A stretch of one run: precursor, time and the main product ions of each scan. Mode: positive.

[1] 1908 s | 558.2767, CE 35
│ Peak m/z │ norm. int. │
│ 227.1282 │ 32 │
│ 374.1678 │ 999 │
│ 540.3953 │ 40 │

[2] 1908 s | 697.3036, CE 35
│ Peak m/z │ norm. int. │
│ 293.1096 │ 137 │
│ 336.0385 │ 207 │
│ 403.2645 │ 135 │
│ 421.1451 │ 192 │
│ 447.1488 │ 269 │
│ 449.1575 │ 215 │
│ 465.2493 │ 499 │
│ 514.2695 │ 114 │
│ 532.1981 │ 232 │
│ 550.3328 │ 380 │
│ 560.2351 │ 243 │
│ 566.3040 │ 154 │
│ 578.3356 │ 777 │
│ 584.2056 │ 176 │
│ 635.4214 │ 107 │
│ 661.3649 │ 159 │
│ 679.2753 │ 999 │
│ 680.4274 │ 110 │

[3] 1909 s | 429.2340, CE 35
│ Peak m/z │ norm. int. │
│ 245.1028 │ 999 │

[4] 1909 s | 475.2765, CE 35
│ Peak m/z │ norm. int. │
│ 213.0772 │ 93 │
│ 227.0605 │ 146 │
│ 230.2411 │ 65 │
│ 231.1539 │ 300 │
│ 248.0826 │ 126 │
│ 249.1321 │ 363 │
│ 328.0514 │ 33 │
│ 355.2727 │ 126 │
│ 356.2612 │ 364 │
│ 439.1332 │ 32 │
│ 456.3211 │ 450 │
│ 457.2832 │ 999 │

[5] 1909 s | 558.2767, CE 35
│ Peak m/z │ norm. int. │
│ 227.0107 │ 38 │
│ 374.2706 │ 999 │
│ 411.1759 │ 39 │
│ 540.4177 │ 34 │

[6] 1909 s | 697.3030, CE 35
│ Peak m/z │ norm. int. │
│ 293.1677 │ 127 │
│ 336.1401 │ 242 │
│ 403.2214 │ 156 │
│ 421.2050 │ 243 │
│ 447.1512 │ 280 │
│ 449.2171 │ 237 │
│ 465.2476 │ 598 │
│ 514.2105 │ 171 │
│ 515.2495 │ 117 │
│ 532.2584 │ 235 │
│ 550.3444 │ 395 │
│ 560.2763 │ 244 │
│ 566.3729 │ 148 │
│ 578.2736 │ 999 │
│ 584.3577 │ 199 │
│ 635.4423 │ 120 │
│ 661.3342 │ 237 │
│ 679.3516 │ 887 │

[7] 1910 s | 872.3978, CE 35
│ Peak m/z │ norm. int. │
│ 358.3108 │ 399 │
│ 369.1591 │ 67 │
│ 468.3974 │ 47 │
│ 486.3402 │ 77 │
│ 497.3181 │ 281 │
│ 498.3267 │ 132 │
│ 515.2666 │ 534 │
│ 595.2697 │ 171 │
│ 597.4941 │ 56 │
│ 615.3135 │ 41 │
│ 680.2479 │ 97 │
│ 707.8234 │ 199 │
│ 708.4506 │ 206 │
│ 725.4952 │ 387 │
│ 837.2172 │ 58 │
│ 854.3326 │ 999 │
│ 855.3621 │ 284 │
│ 862.8157 │ 61 │

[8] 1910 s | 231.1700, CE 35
│ Peak m/z │ norm. int. │
│ 71.9342 │ 999 │
│ 85.9119 │ 67 │
│ 132.0191 │ 647 │
│ 185.1260 │ 735 │
│ 202.8647 │ 117 │
│ 213.0759 │ 886 │

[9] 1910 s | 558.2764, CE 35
│ Peak m/z │ norm. int. │
│ 374.1764 │ 999 │

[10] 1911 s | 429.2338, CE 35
│ Peak m/z │ norm. int. │
│ 245.0997 │ 999 │
│ 328.3425 │ 34 │

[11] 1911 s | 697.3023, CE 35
│ Peak m/z │ norm. int. │
│ 293.1475 │ 114 │
│ 336.0181 │ 185 │
│ 403.1658 │ 130 │
│ 421.2361 │ 180 │
│ 447.0599 │ 201 │
│ 449.2678 │ 209 │
│ 465.2140 │ 594 │
│ 532.2471 │ 207 │
│ 533.3928 │ 158 │
│ 542.1245 │ 119 │
│ 550.3171 │ 438 │
│ 560.1893 │ 262 │
│ 566.3704 │ 132 │
│ 578.3509 │ 895 │
│ 584.1612 │ 237 │
│ 635.2540 │ 173 │
│ 661.3740 │ 252 │
│ 679.3026 │ 999 │

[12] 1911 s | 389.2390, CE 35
│ Peak m/z │ norm. int. │
│ 215.1029 │ 46 │
│ 225.1602 │ 186 │
│ 233.1835 │ 415 │
│ 270.0053 │ 999 │
│ 371.2465 │ 977 │

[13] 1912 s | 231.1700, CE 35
│ Peak m/z │ norm. int. │
│ 71.9615 │ 999 │
│ 85.9722 │ 41 │
│ 132.0350 │ 623 │
│ 185.0098 │ 842 │
│ 213.0857 │ 790 │

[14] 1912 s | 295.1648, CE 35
│ Peak m/z │ norm. int. │
│ 85.9990 │ 37 │
│ 181.9911 │ 313 │
│ 277.0892 │ 999 │

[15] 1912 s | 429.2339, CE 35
│ Peak m/z │ norm. int. │
│ 245.1057 │ 999 │
│ 283.1375 │ 34 │
│ 411.4523 │ 39 │

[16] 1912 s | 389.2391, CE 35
│ Peak m/z │ norm. int. │
│ 215.1633 │ 34 │
│ 225.0831 │ 247 │
│ 233.0468 │ 500 │
│ 270.1310 │ 992 │
│ 294.2633 │ 32 │
│ 371.2166 │ 999 │
│ 372.1054 │ 46 │
│ 380.0443 │ 100 │
│ 380.8945 │ 64 │

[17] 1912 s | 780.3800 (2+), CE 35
│ Peak m/z │ norm. int. │
│ 243.1738 │ 33 │
│ 332.2275 │ 40 │
│ 419.3270 │ 60 │
│ 437.3451 │ 999 │
│ 657.5882 │ 51 │
│ 671.3859 │ 35 │
│ 675.4373 │ 105 │
│ 721.0253 │ 55 │
│ 744.4260 │ 117 │
│ 762.3826 │ 352 │

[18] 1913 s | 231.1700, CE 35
│ Peak m/z │ norm. int. │
│ 72.0141 │ 999 │
│ 86.0573 │ 69 │
│ 132.0479 │ 569 │
│ 185.0163 │ 765 │
│ 213.1223 │ 940 │
│ 221.9658 │ 31 │

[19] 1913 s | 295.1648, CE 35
│ Peak m/z │ norm. int. │
│ 85.9714 │ 62 │
│ 181.9813 │ 414 │
│ 249.0879 │ 41 │
│ 277.1068 │ 999 │

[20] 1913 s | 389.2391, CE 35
│ Peak m/z │ norm. int. │
│ 203.1782 │ 31 │
│ 225.0042 │ 213 │
│ 233.1273 │ 361 │
│ 242.2117 │ 34 │
│ 257.9720 │ 44 │
│ 270.1074 │ 910 │
│ 333.0637 │ 39 │
│ 362.9468 │ 43 │
│ 371.1671 │ 999 │
│ 372.3499 │ 81 │
│ 379.4378 │ 43 │

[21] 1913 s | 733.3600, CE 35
│ Peak m/z │ norm. int. │
│ 263.1131 │ 92 │
│ 343.2139 │ 109 │
│ 392.2617 │ 177 │
│ 409.3042 │ 105 │
│ 420.1572 │ 254 │
│ 426.2766 │ 121 │
│ 437.2668 │ 232 │
│ 454.2393 │ 529 │
│ 471.3065 │ 129 │
│ 551.3831 │ 71 │
│ 568.3525 │ 71 │
│ 588.4427 │ 81 │
│ 603.2745 │ 81 │
│ 605.3516 │ 72 │
│ 698.3972 │ 86 │
│ 699.4666 │ 150 │
│ 715.6138 │ 342 │
│ 716.4216 │ 999 │

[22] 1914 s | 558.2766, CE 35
│ Peak m/z │ norm. int. │
│ 374.1922 │ 999 │
│ 375.2269 │ 177 │

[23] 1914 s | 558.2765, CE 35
│ Peak m/z │ norm. int. │
│ 374.1924 │ 999 │
│ 375.2935 │ 118 │
│ 411.1246 │ 31 │

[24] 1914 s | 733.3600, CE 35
│ Peak m/z │ norm. int. │
│ 229.0796 │ 67 │
│ 343.2047 │ 80 │
│ 392.2480 │ 168 │
│ 409.3525 │ 90 │
│ 420.2678 │ 163 │
│ 426.2573 │ 106 │
│ 437.2434 │ 228 │
│ 454.2952 │ 495 │
│ 471.3880 │ 149 │
│ 551.3822 │ 76 │
│ 568.2410 │ 74 │
│ 588.4217 │ 93 │
│ 603.4801 │ 68 │
│ 605.3848 │ 105 │
│ 698.4039 │ 65 │
│ 699.5389 │ 124 │
│ 715.6170 │ 312 │
│ 716.4501 │ 999 │

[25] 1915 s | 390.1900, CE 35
│ Peak m/z │ norm. int. │
│ 131.9080 │ 77 │
│ 225.0283 │ 78 │
│ 233.0876 │ 208 │
│ 240.8654 │ 67 │
│ 243.1155 │ 119 │
│ 259.1999 │ 88 │
│ 261.1549 │ 76 │
│ 270.0082 │ 432 │
│ 271.0544 │ 87 │
│ 354.1593 │ 67 │
│ 368.1999 │ 33 │
│ 371.3062 │ 631 │
│ 372.1673 │ 999 │

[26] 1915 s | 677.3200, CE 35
│ Peak m/z │ norm. int. │
│ 459.2750 │ 999 │
│ 513.3243 │ 49 │
│ 531.3348 │ 126 │
│ 659.3557 │ 73 │

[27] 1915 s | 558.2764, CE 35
│ Peak m/z │ norm. int. │
│ 374.2326 │ 999 │
│ 375.1728 │ 161 │

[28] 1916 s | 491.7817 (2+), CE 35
│ Peak m/z │ norm. int. │
│ 399.7970 │ 999 │
│ 798.4442 │ 41 │

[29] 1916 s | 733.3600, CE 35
│ Peak m/z │ norm. int. │
│ 343.2025 │ 90 │
│ 392.1912 │ 154 │
│ 409.2604 │ 77 │
│ 420.2105 │ 166 │
│ 426.1934 │ 80 │
│ 436.6564 │ 87 │
│ 437.2625 │ 172 │
│ 454.2784 │ 486 │
│ 471.2068 │ 125 │
│ 551.2474 │ 88 │
│ 568.4112 │ 77 │
│ 588.2591 │ 80 │
│ 603.5069 │ 88 │
│ 678.2894 │ 111 │
│ 699.4482 │ 89 │
│ 714.3813 │ 87 │
│ 715.4179 │ 272 │
│ 716.4505 │ 999 │

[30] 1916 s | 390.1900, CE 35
│ Peak m/z │ norm. int. │
│ 132.0536 │ 63 │
│ 225.0443 │ 55 │
│ 233.0774 │ 182 │
│ 241.1646 │ 34 │
│ 243.1307 │ 119 │
│ 259.1129 │ 93 │
│ 261.1457 │ 64 │
│ 270.0295 │ 386 │
│ 271.1399 │ 60 │
│ 354.2365 │ 47 │
│ 371.2183 │ 527 │
│ 372.1316 │ 999 │
│ 380.8770 │ 51 │

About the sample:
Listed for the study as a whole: food metagenome, blank sample
Instrument: LTQ-FT (Thermo Fisher Scientific)
Sample: food: Natto; organism: food metagenome
Title: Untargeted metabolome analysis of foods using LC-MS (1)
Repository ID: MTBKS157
